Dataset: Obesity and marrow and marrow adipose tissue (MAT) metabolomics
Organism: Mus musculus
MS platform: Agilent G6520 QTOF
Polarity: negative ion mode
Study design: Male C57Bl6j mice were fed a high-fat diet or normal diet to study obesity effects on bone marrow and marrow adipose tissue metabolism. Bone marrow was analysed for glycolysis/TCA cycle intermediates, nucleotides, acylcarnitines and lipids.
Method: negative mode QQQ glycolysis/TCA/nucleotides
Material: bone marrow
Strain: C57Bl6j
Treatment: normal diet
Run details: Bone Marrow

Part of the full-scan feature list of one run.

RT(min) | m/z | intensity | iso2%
11.66 | 957.517 | 4.0e3 | -
11.66 | 987.998 | 1.1e3 | -
11.68 | 286.902 | 3.1e3 | -
11.71 | 164.984 | 1.2e3 | -
11.71 | 645.452 | 1.1e3 | -
11.73 | 248.893 | 1.4e3 | -
11.74 | 227.103 | 1.7e3 | -
11.74 | 453.109 | 1.4e3 | -
11.76 | 205.055 | 1.4e3 | -
11.76 | 220.938 | 1.2e3 | -
11.78 | 203.059 | 3.7e3 | -
11.78 | 368.838 | 1.2e3 | -
11.78 | 278.907 | 1.0e3 | -
11.79 | 207.071 | 2.7e3 | -
11.79 | 368.897 | 1.2e3 | -
11.79 | 402.824 | 1.1e3 | -
11.81 | 302.867 | 1.1e3 | -
11.81 | 378.792 | 1.1e3 | -
11.83 | 284.270 | 3.4e3 | -
11.83 | 314.813 | 1.7e3 | -
11.83 | 320.833 | 1.4e3 | -
11.83 | 296.855 | 1.3e3 | -
11.83 | 274.824 | 1.2e3 | -
11.83 | 322.829 | 1.0e3 | -
11.84 | 240.887 | 2.5e3 | -
11.84 | 262.873 | 1.8e3 | -
11.84 | 205.055 | 1.6e3 | -
11.84 | 478.741 | 1.1e3 | -
11.86 | 204.915 | 2.2e3 | -
11.86 | 272.826 | 1.4e3 | -
11.86 | 164.980 | 1.1e3 | -
11.88 | 420.071 | 1.2e3 | -
11.88 | 254.861 | 1.2e3 | -
11.91 | 220.941 | 1.0e3 | -
11.93 | 317.939 | 1.0e3 | -
11.96 | 375.898 | 1.2e3 | -
11.98 | 269.932 | 4.4e3 | -
11.98 | 327.894 | 1.8e3 | -
11.98 | 329.889 | 1.1e3 | -
11.98 | 965.504 | 1.0e3 | -
11.99 | 271.929 | 2.5e3 | -
11.99 | 287.904 | 1.4e3 | -
11.99 | 238.896 | 1.3e3 | -
11.99 | 341.981 | 1.0e3 | -
12.01 | 283.947 | 2.0e3 | -
12.01 | 194.006 | 1.7e3 | -
12.01 | 276.009 | 1.7e3 | -
12.01 | 462.921 | 1.4e3 | -
12.03 | 446.934 | 1.7e3 | -
12.03 | 966.520 | 1.6e3 | -
12.03 | 565.977 | 1.2e3 | -
12.03 | 460.951 | 1.1e3 | -
12.03 | 293.976 | 1.1e3 | -
12.04 | 259.979 | 2.2e3 | -
12.06 | 388.974 | 3.7e3 | -
12.06 | 579.990 | 1.9e3 | -
12.06 | 114.053 | 1.4e3 | -
12.06 | 247.952 | 1.2e3 | -
12.06 | 573.987 | 1.0e3 | -
12.08 | 191.987 | 4.3e3 | -
12.08 | 402.990 | 3.8e3 | -
12.08 | 581.963 | 1.6e3 | -
12.08 | 460.947 | 1.5e3 | -
12.08 | 290.025 | 1.1e3 | -
12.08 | 966.008 | 1.1e3 | -
12.08 | 772.975 | 1.0e3 | -
12.09 | 572.130 | 2.1e3 | -
12.09 | 713.049 | 1.1e3 | -
12.09 | 285.925 | 1.0e3 | -
12.11 | 522.034 | 4.9e3 | -
12.11 | 536.049 | 2.9e3 | -
12.11 | 595.968 | 2.2e3 | -
12.11 | 155.015 | 1.5e3 | -
12.11 | 663.037 | 1.5e3 | -
12.13 | 214.034 | 3.9e3 | -
12.13 | 693.028 | 2.8e3 | -
12.13 | 677.053 | 2.0e3 | -
12.13 | 685.024 | 1.2e3 | -
12.13 | 609.988 | 1.1e3 | -
12.14 | 486.036 | 5.3e3 | -
12.14 | 514.067 | 4.1e3 | -
12.14 | 71.015 | 3.4e3 | -
12.14 | 523.996 | 2.9e3 | 16
12.14 | 699.036 | 1.6e3 | -
12.16 | 903.469 | 5.3e3 | -
12.16 | 502.012 | 5.0e3 | -
12.16 | 508.020 | 2.9e3 | -
12.16 | 404.959 | 2.7e3 | -
12.16 | 305.024 | 2.2e3 | -
12.16 | 679.014 | 1.9e3 | -
12.16 | 709.005 | 1.9e3 | -
12.16 | 458.045 | 1.8e3 | -
12.16 | 729.025 | 1.7e3 | -
12.16 | 510.018 | 1.2e3 | -
12.16 | 478.069 | 1.1e3 | -
12.18 | 532.003 | 2.8e3 | -
12.18 | 480.028 | 2.2e3 | -
12.18 | 730.990 | 1.9e3 | -
12.18 | 701.000 | 1.6e3 | -
12.18 | 671.044 | 1.4e3 | -
